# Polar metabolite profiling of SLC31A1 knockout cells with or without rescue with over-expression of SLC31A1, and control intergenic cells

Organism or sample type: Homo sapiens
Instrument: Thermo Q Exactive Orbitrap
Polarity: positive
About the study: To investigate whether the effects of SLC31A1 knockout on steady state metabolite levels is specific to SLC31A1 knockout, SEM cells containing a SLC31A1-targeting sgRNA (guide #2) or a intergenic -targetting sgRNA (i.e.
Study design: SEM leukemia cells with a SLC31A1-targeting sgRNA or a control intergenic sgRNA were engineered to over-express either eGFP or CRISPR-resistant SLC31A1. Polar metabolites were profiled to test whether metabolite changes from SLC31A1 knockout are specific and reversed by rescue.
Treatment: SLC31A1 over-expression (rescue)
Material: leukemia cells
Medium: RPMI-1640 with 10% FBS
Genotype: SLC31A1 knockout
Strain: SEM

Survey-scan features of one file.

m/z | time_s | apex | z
128.991 | 1063 | 5.3e5 | -
128.963 | 1063 | 4.5e5 | -
319.895 | 1063 | 2.4e5 | -
396.848 | 1063 | 2.3e5 | -
526.883 | 1065 | 2.7e6 | -
716.830 | 1065 | 2.7e6 | 1
212.033 | 1065 | 2.0e6 | -
678.771 | 1065 | 1.0e6 | -
319.903 | 1065 | 9.8e5 | -
610.865 | 1065 | 7.6e5 | -
699.797 | 1065 | 7.3e5 | -
426.868 | 1065 | 5.5e5 | -
939.749 | 1065 | 5.4e5 | -
731.762 | 1065 | 4.8e5 | -
106.971 | 1065 | 4.4e5 | -
332.868 | 1065 | 4.1e5 | -
234.934 | 1065 | 4.1e5 | -
581.838 | 1065 | 3.9e5 | -
297.922 | 1065 | 3.8e5 | -
465.886 | 1065 | 3.8e5 | -
440.943 | 1065 | 3.5e5 | -
845.278 | 1065 | 3.4e5 | -
901.703 | 1065 | 3.1e5 | -
186.956 | 1065 | 2.7e5 | -
294.873 | 1065 | 2.6e5 | -
656.831 | 1065 | 2.5e5 | -
298.922 | 1065 | 2.5e5 | -
738.812 | 1066 | 2.0e6 | -
342.886 | 1066 | 1.8e6 | -
128.961 | 1066 | 1.3e6 | -
990.759 | 1066 | 8.0e5 | -
889.748 | 1066 | 6.3e5 | -
128.969 | 1066 | 5.8e5 | -
408.870 | 1066 | 4.6e5 | -
696.820 | 1066 | 4.6e5 | -
128.937 | 1066 | 4.5e5 | -
168.938 | 1066 | 3.9e5 | -
128.941 | 1066 | 3.8e5 | -
806.730 | 1066 | 3.7e5 | -
647.783 | 1066 | 3.5e5 | -
